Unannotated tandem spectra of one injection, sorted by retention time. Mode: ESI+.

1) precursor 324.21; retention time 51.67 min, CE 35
```
268.12(999)
212.03(32)
306.02(15)
```

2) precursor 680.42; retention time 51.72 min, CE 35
```
627.18(999)
235.01(93)
511.16(72)
279.03(48)
366.89(26)
277.16(26)
584.99(25)
336.87(20)
190.87(19)
205.01(17)
247.17(16)
323.08(16)
364.92(16)
410.78(14)
249.03(14)
378.97(11)
380.73(11)
321.02(10)
643.80(10)
620.15(10)
```

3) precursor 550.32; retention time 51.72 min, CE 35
```
294.99(999)
532.65(647)
531.60(622)
303.39(450)
312.98(366)
304.20(351)
203.09(276)
514.39(267)
541.20(265)
302.25(249)
240.96(222)
365.15(198)
506.51(188)
383.30(182)
259.15(178)
399.56(169)
335.16(163)
519.90(160)
379.14(158)
210.98(154)
503.84(137)
518.51(136)
```

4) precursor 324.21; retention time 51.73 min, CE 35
```
268.14(999)
212.06(32)
306.15(13)
```

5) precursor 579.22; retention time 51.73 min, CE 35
```
561.12(999)
271.14(867)
397.28(474)
549.43(378)
531.16(292)
427.02(290)
367.30(248)
548.30(231)
562.19(193)
550.30(149)
382.24(147)
433.02(133)
564.49(131)
409.28(127)
533.30(104)
543.19(88)
352.31(82)
368.32(75)
353.28(75)
532.19(71)
417.38(69)
199.12(61)
```

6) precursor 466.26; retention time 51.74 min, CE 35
```
448.58(999)
295.07(782)
330.07(377)
276.39(360)
312.49(319)
259.02(318)
413.14(297)
438.85(262)
240.86(256)
450.62(241)
341.23(221)
159.19(211)
294.43(196)
422.29(192)
227.46(181)
250.79(178)
361.33(173)
367.45(167)
404.61(161)
421.59(160)
334.03(156)
313.20(147)
```

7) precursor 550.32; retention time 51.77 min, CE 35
```
532.44(999)
295.02(787)
304.23(690)
203.18(686)
303.13(562)
531.70(483)
312.95(362)
414.31(286)
162.87(207)
400.22(193)
353.29(192)
495.19(190)
281.15(183)
484.76(150)
302.03(140)
299.51(129)
504.92(127)
514.73(117)
503.78(116)
268.23(110)
331.47(109)
277.14(95)
```

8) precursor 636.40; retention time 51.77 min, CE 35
```
583.10(999)
467.14(74)
191.00(64)
489.41(64)
278.99(54)
235.05(53)
488.77(37)
409.23(33)
525.03(23)
367.12(19)
600.42(19)
205.01(18)
322.94(18)
619.40(11)
487.49(11)
623.27(11)
293.01(10)
```

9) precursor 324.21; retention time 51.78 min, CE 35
```
268.14(999)
212.10(43)
306.05(18)
```

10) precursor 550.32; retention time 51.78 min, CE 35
```
419.12(999)
302.95(668)
533.07(435)
204.19(212)
401.07(190)
431.14(158)
304.93(151)
460.76(140)
365.14(121)
268.96(120)
313.08(105)
259.92(100)
382.99(97)
515.59(95)
243.67(95)
534.59(94)
299.11(84)
340.87(81)
389.14(81)
255.09(76)
381.26(76)
294.99(75)
```

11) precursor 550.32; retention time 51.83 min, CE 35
```
532.87(999)
295.01(898)
221.12(703)
203.12(669)
259.00(550)
531.93(549)
312.61(539)
515.14(371)
387.91(360)
383.06(347)
301.99(346)
505.24(258)
277.16(219)
520.25(214)
303.15(206)
506.12(205)
205.06(204)
531.05(197)
371.23(185)
370.51(168)
413.80(167)
333.33(156)
```

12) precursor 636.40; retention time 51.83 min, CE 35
```
583.18(999)
489.41(108)
467.24(69)
190.88(50)
409.24(45)
235.00(45)
618.02(35)
278.93(34)
366.90(33)
471.40(18)
603.88(18)
540.99(17)
600.11(15)
525.40(12)
```

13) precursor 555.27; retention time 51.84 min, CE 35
```
333.17(999)
335.19(267)
537.38(27)
536.59(15)
```

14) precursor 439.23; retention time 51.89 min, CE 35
```
277.21(999)
421.22(144)
278.30(39)
259.16(31)
185.05(23)
261.15(22)
263.20(19)
420.38(18)
379.33(15)
201.19(15)
353.08(15)
397.16(15)
379.94(15)
367.40(12)
351.27(11)
213.15(11)
262.34(11)
415.36(11)
398.03(10)
```

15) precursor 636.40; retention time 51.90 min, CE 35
```
583.15(999)
467.28(91)
409.10(77)
489.04(60)
190.91(48)
234.98(31)
367.07(25)
278.89(23)
540.62(17)
618.34(15)
306.96(12)
606.28(11)
525.10(11)
322.73(11)
```

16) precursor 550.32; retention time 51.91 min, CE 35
```
303.13(999)
533.23(854)
241.15(345)
534.00(248)
295.97(246)
515.00(211)
444.42(207)
313.13(200)
385.34(195)
492.74(193)
419.09(185)
532.36(182)
203.11(154)
384.08(141)
414.93(141)
409.09(127)
345.07(124)
367.18(109)
455.97(108)
402.74(107)
389.29(107)
336.14(104)
```

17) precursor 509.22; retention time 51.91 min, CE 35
```
479.31(999)
207.08(230)
491.25(202)
355.08(191)
471.04(174)
161.01(72)
189.16(72)
285.10(64)
273.25(57)
459.26(54)
494.39(47)
219.15(43)
435.28(41)
367.31(39)
473.42(36)
467.45(35)
297.07(33)
341.14(31)
267.45(30)
309.07(28)
261.23(26)
253.21(25)
```

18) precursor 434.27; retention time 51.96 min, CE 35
```
272.14(999)
271.07(470)
416.29(188)
398.66(130)
371.30(117)
353.28(73)
237.06(49)
417.10(37)
399.32(33)
428.18(30)
158.03(27)
419.48(25)
389.11(23)
249.14(20)
326.98(18)
254.56(18)
381.22(17)
407.16(17)
312.26(15)
425.31(14)
345.17(13)
410.59(12)
```

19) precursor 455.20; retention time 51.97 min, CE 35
```
437.28(999)
293.28(477)
395.33(292)
446.55(284)
240.99(201)
358.17(187)
397.05(179)
419.57(171)
303.23(150)
335.40(129)
435.23(112)
343.51(110)
318.24(91)
353.18(91)
411.29(89)
324.06(87)
381.04(85)
333.29(80)
305.22(69)
291.11(65)
253.15(65)
409.50(63)
```

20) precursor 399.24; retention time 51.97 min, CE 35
```
369.24(999)
381.09(820)
219.08(354)
237.19(147)
252.98(92)
370.36(90)
355.07(87)
143.01(76)
341.18(69)
363.34(67)
179.21(63)
201.12(60)
144.79(58)
311.29(56)
287.13(52)
127.16(47)
159.10(41)
358.06(39)
181.20(38)
273.28(37)
371.25(37)
352.96(35)
```

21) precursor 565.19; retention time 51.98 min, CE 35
```
403.08(999)
419.09(650)
401.12(579)
529.13(318)
257.12(313)
547.07(211)
299.17(185)
385.14(145)
367.17(125)
546.33(113)
323.21(111)
382.84(89)
235.17(88)
511.15(86)
443.11(78)
349.32(63)
397.22(63)
528.42(61)
454.23(58)
444.57(57)
365.15(54)
427.04(44)
```

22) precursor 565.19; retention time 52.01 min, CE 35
```
403.12(999)
419.03(624)
401.14(528)
257.11(323)
299.06(292)
547.22(212)
443.14(211)
511.15(204)
529.22(193)
385.10(174)
367.18(119)
546.43(117)
493.04(80)
365.19(78)
383.07(64)
445.12(54)
412.89(42)
349.16(41)
323.14(36)
281.13(35)
427.17(29)
396.73(27)
```

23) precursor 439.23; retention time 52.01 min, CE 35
```
277.12(999)
421.17(124)
185.06(38)
278.28(31)
259.23(22)
396.58(22)
261.30(16)
422.26(14)
403.08(12)
365.46(11)
```

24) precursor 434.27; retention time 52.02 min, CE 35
```
272.12(999)
271.02(435)
416.40(119)
353.19(106)
399.15(78)
389.15(63)
371.19(59)
237.18(46)
330.43(32)
219.14(29)
415.55(27)
417.31(22)
387.31(21)
376.02(19)
323.98(19)
334.80(18)
403.04(17)
211.13(17)
393.27(17)
398.23(15)
341.26(15)
317.45(15)
```

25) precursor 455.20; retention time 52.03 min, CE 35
```
437.35(999)
395.18(659)
293.30(450)
304.98(366)
397.04(286)
436.23(279)
409.23(214)
325.19(207)
423.12(205)
410.50(204)
438.28(195)
412.26(184)
292.47(184)
369.25(165)
267.28(161)
418.57(156)
311.61(154)
342.44(147)
330.39(131)
381.32(122)
408.58(117)
340.54(110)
```

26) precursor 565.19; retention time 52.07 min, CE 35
```
403.03(999)
419.10(748)
401.07(684)
257.13(432)
299.11(326)
529.23(282)
385.12(269)
367.12(228)
546.95(204)
443.20(203)
511.08(196)
323.14(136)
444.93(105)
493.15(79)
427.06(76)
383.14(72)
528.62(33)
481.19(33)
194.99(32)
365.15(30)
281.15(29)
413.00(21)
```

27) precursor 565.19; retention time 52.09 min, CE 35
```
419.04(999)
403.16(787)
401.08(711)
402.26(420)
257.17(404)
529.12(397)
299.17(354)
420.17(304)
547.08(296)
404.20(277)
530.24(244)
385.00(209)
511.07(174)
443.22(161)
512.20(143)
548.18(137)
444.97(99)
444.16(95)
385.96(90)
367.19(90)
300.21(89)
323.11(82)
```

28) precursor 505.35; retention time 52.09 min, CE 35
```
470.25(999)
488.08(556)
458.19(227)
452.17(103)
406.19(97)
424.37(89)
440.14(76)
206.03(38)
176.96(36)
205.10(35)
221.99(27)
447.39(26)
434.46(25)
203.96(23)
442.42(22)
412.51(21)
378.45(20)
396.05(20)
192.10(19)
187.28(19)
185.88(19)
203.06(19)
```

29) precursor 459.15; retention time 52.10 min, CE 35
```
441.04(999)
253.11(341)
423.01(255)
235.11(187)
319.12(152)
277.12(136)
320.92(95)
211.19(58)
216.94(42)
405.01(36)
192.97(32)
339.11(26)
442.20(20)
301.29(19)
295.54(18)
343.68(17)
189.20(16)
385.18(15)
297.09(15)
337.08(12)
411.41(11)
155.00(10)
```

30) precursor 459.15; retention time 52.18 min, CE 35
```
441.07(999)
253.05(475)
277.16(248)
423.16(239)
235.02(232)
211.03(170)
319.16(146)
321.05(75)
217.11(60)
339.03(54)
193.02(47)
405.08(36)
337.10(26)
150.97(25)
301.21(21)
189.14(17)
333.09(13)
```

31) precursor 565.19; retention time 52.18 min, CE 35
```
401.10(999)
419.07(929)
403.08(662)
299.06(376)
546.97(371)
257.04(354)
529.06(325)
404.10(300)
402.17(300)
420.01(283)
443.03(238)
367.06(187)
445.18(166)
548.12(155)
385.09(148)
511.08(137)
258.16(121)
444.26(108)
530.12(106)
300.21(99)
383.13(85)
386.12(82)
```

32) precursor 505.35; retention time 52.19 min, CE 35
```
470.23(999)
488.16(463)
458.36(143)
452.42(82)
440.09(81)
424.20(80)
406.40(64)
442.38(57)
205.18(31)
204.26(19)
201.22(18)
206.02(16)
457.70(16)
441.67(13)
423.13(12)
188.19(11)
178.22(11)
```

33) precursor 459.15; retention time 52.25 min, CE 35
```
441.07(999)
253.05(471)
423.07(247)
235.11(212)
277.14(193)
211.09(179)
319.12(165)
320.99(60)
405.03(49)
217.01(48)
193.10(45)
338.98(41)
301.17(29)
337.17(24)
151.01(21)
187.05(13)
154.87(11)
```

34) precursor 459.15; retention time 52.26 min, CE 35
```
442.08(999)
441.13(522)
253.08(318)
254.09(274)
424.14(228)
278.12(157)
235.07(154)
320.15(143)
423.09(125)
211.06(120)
277.08(117)
236.13(105)
319.21(89)
212.16(88)
322.04(48)
340.16(41)
217.09(38)
406.05(36)
218.10(34)
193.10(34)
339.08(34)
321.07(29)
```

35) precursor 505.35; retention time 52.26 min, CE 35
```
470.14(999)
488.13(477)
458.24(185)
452.40(113)
424.35(103)
440.15(74)
406.26(71)
205.05(57)
457.34(28)
434.24(27)
206.16(26)
442.27(22)
388.32(19)
423.74(18)
451.64(17)
486.67(16)
187.32(14)
177.08(14)
178.12(13)
222.19(12)
421.80(11)
200.95(10)
```

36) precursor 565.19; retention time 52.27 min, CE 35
```
401.15(999)
419.02(862)
403.08(788)
420.11(688)
404.18(655)
257.07(555)
547.04(523)
402.17(522)
530.09(489)
529.13(413)
547.98(390)
512.10(299)
299.06(291)
300.17(268)
258.07(210)
445.09(183)
368.27(181)
385.12(173)
444.16(165)
511.18(155)
443.23(143)
386.12(136)
```

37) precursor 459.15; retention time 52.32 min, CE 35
```
442.06(999)
441.07(395)
253.08(311)
254.14(280)
424.10(252)
235.09(159)
277.11(126)
278.12(121)
320.16(114)
211.07(104)
236.12(103)
212.10(91)
423.08(83)
319.17(55)
322.15(35)
217.00(32)
406.14(30)
340.21(30)
321.06(25)
218.05(25)
339.17(23)
193.05(23)
```

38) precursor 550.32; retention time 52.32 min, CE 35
```
514.53(999)
531.92(721)
203.08(442)
353.02(423)
189.27(314)
379.04(291)
287.04(255)
451.29(255)
477.46(230)
382.98(214)
504.49(203)
461.24(188)
538.19(186)
302.58(176)
417.24(170)
255.89(168)
387.50(166)
533.15(160)
515.41(141)
388.52(140)
455.14(120)
176.05(116)
```

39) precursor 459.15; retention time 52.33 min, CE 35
```
443.15(999)
255.18(227)
253.05(207)
425.17(187)
254.13(120)
321.17(111)
211.10(111)
279.22(106)
442.51(101)
213.15(97)
236.19(87)
235.05(77)
277.03(77)
237.21(74)
212.15(67)
278.10(50)
441.08(48)
407.06(47)
323.14(43)
319.21(39)
424.51(38)
217.08(33)
```

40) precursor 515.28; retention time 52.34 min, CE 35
```
353.33(999)
497.29(50)
428.92(26)
335.45(15)
479.09(13)
323.20(11)
401.46(10)
```

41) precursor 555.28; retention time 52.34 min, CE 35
```
333.13(999)
335.17(175)
```

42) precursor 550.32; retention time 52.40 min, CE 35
```
514.23(999)
203.16(458)
515.01(319)
531.38(318)
532.38(235)
493.42(219)
533.20(214)
509.02(178)
211.29(140)
412.03(135)
288.22(124)
387.20(113)
401.09(103)
485.29(93)
505.02(87)
456.25(86)
504.33(84)
287.06(75)
519.51(71)
279.35(69)
408.45(68)
309.51(68)
```

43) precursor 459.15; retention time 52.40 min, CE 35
```
442.16(999)
253.15(294)
254.20(275)
441.10(246)
424.07(231)
278.11(143)
236.14(127)
320.16(115)
235.08(109)
212.11(97)
277.15(88)
211.01(80)
423.07(61)
319.08(58)
322.10(50)
218.07(35)
193.10(32)
217.15(31)
406.24(31)
340.11(30)
194.00(26)
338.15(24)
```

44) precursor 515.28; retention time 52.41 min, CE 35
```
353.30(999)
496.81(105)
497.42(67)
471.17(35)
428.99(33)
383.25(28)
479.20(27)
323.19(23)
425.47(21)
327.29(19)
365.14(17)
415.31(14)
455.44(13)
411.19(13)
305.15(12)
371.28(12)
367.08(12)
381.04(12)
335.40(11)
325.37(11)
283.09(11)
429.62(10)
```

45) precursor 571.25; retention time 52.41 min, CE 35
```
349.06(999)
511.40(289)
552.34(213)
553.33(173)
333.33(147)
409.15(127)
415.29(107)
351.18(104)
528.93(73)
429.42(67)
317.09(66)
484.92(57)
451.27(51)
489.84(45)
439.29(41)
335.24(37)
397.11(36)
535.22(36)
290.98(35)
311.08(34)
406.36(34)
432.04(32)
```

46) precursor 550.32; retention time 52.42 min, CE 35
```
509.93(999)
533.39(464)
515.65(451)
532.62(418)
376.29(289)
534.49(197)
496.76(189)
439.36(186)
505.06(154)
541.87(145)
204.30(145)
389.34(145)
488.90(140)
485.36(133)
303.16(119)
316.14(117)
527.81(115)
294.58(111)
289.24(100)
493.37(98)
462.16(97)
424.51(89)
```

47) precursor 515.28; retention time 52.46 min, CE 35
```
353.21(999)
497.16(138)
429.26(64)
479.10(46)
471.10(27)
412.94(25)
455.42(22)
371.20(19)
354.14(18)
293.37(17)
221.42(16)
208.97(14)
324.86(13)
299.15(12)
```

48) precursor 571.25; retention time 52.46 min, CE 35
```
349.15(999)
511.37(393)
553.21(278)
317.21(210)
333.17(177)
552.40(146)
535.53(126)
415.29(106)
351.14(88)
534.30(70)
439.21(66)
451.25(53)
301.14(50)
512.30(50)
432.95(42)
469.19(37)
441.20(36)
395.24(36)
335.19(36)
489.96(36)
318.23(36)
390.44(32)
```

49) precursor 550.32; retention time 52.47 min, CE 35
```
509.91(999)
533.24(837)
303.02(653)
330.70(498)
515.38(492)
527.95(401)
534.49(251)
419.44(240)
532.15(231)
373.56(217)
543.14(208)
475.55(200)
506.99(198)
524.74(198)
389.24(187)
222.16(182)
406.02(179)
483.43(178)
386.88(176)
257.17(169)
523.81(168)
411.16(167)
```

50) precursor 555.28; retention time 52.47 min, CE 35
```
333.10(999)
335.12(149)
334.16(115)
336.22(13)
```

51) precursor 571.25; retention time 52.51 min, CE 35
```
349.02(999)
511.21(680)
317.18(557)
333.22(405)
318.21(314)
335.08(263)
553.04(259)
275.27(185)
552.41(118)
276.17(104)
351.16(97)
319.34(92)
395.32(88)
553.78(82)
534.95(82)
481.44(72)
433.99(71)
539.19(71)
473.10(70)
512.27(65)
188.07(65)
439.28(50)
```

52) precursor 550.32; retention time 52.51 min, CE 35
```
533.61(999)
303.13(932)
389.12(813)
521.46(799)
510.05(785)
465.84(639)
299.60(578)
203.07(527)
491.12(499)
520.78(477)
514.91(470)
505.38(468)
353.45(460)
515.51(423)
535.94(405)
222.18(387)
205.26(386)
457.29(363)
370.09(331)
315.32(296)
443.22(292)
475.21(285)
```

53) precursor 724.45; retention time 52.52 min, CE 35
```
671.26(999)
555.23(138)
670.61(121)
278.92(82)
234.94(78)
323.13(39)
411.14(37)
706.61(29)
497.04(24)
455.09(21)
554.62(17)
383.17(16)
467.59(16)
233.11(16)
715.23(15)
629.18(15)
381.17(14)
321.21(14)
276.90(13)
262.86(13)
369.33(11)
451.35(10)
```

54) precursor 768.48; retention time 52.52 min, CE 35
```
715.30(999)
714.62(113)
599.10(113)
322.95(59)
279.08(51)
235.03(50)
750.23(44)
557.11(43)
756.86(40)
367.03(38)
425.23(35)
410.90(34)
672.49(28)
303.14(26)
427.10(24)
321.13(21)
351.22(21)
233.31(19)
375.18(19)
725.31(18)
724.02(17)
307.20(17)
```

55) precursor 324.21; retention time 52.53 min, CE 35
```
268.14(999)
212.06(34)
306.14(20)
```

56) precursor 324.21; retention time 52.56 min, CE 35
```
268.13(999)
212.08(32)
306.08(18)
```

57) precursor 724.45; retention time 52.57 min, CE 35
```
671.23(999)
555.07(111)
497.26(52)
234.95(50)
279.00(42)
367.15(39)
410.96(34)
407.15(26)
694.02(24)
322.96(23)
293.18(20)
365.09(19)
513.39(18)
351.09(15)
455.40(13)
653.07(13)
412.95(12)
560.50(11)
409.18(11)
231.98(10)
```

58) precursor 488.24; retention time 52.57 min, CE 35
```
326.19(999)
```

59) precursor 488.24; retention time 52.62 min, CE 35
```
326.18(999)
```

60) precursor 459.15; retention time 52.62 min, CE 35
```
441.25(999)
253.14(430)
422.95(318)
277.15(232)
211.07(229)
234.99(201)
319.17(176)
440.57(164)
320.87(115)
261.04(85)
177.05(78)
217.04(78)
339.07(74)
405.04(50)
449.73(49)
301.22(47)
297.25(36)
285.15(34)
193.05(31)
250.97(30)
409.37(29)
371.26(25)
```

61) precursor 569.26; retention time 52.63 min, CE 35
```
317.17(999)
275.16(193)
551.27(34)
229.09(17)
552.29(16)
510.83(16)
407.29(13)
299.23(11)
315.10(10)
419.29(10)
```

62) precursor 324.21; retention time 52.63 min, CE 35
```
268.14(999)
212.11(27)
306.15(18)
```

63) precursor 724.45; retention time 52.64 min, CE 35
```
671.13(999)
555.08(99)
234.94(61)
497.18(51)
278.96(40)
513.26(35)
322.94(31)
453.32(29)
367.06(23)
411.25(23)
613.14(22)
455.02(21)
409.22(20)
706.58(19)
686.44(18)
629.39(18)
571.16(14)
305.21(13)
563.23(11)
```

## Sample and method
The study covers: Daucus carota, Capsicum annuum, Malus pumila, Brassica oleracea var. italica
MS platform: LTQ-FT (Thermo Fisher Scientific)
Run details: organism: Fragaria x ananassa; tissue: fruit; isolate: KDRI2022_SE62_KP015
Project: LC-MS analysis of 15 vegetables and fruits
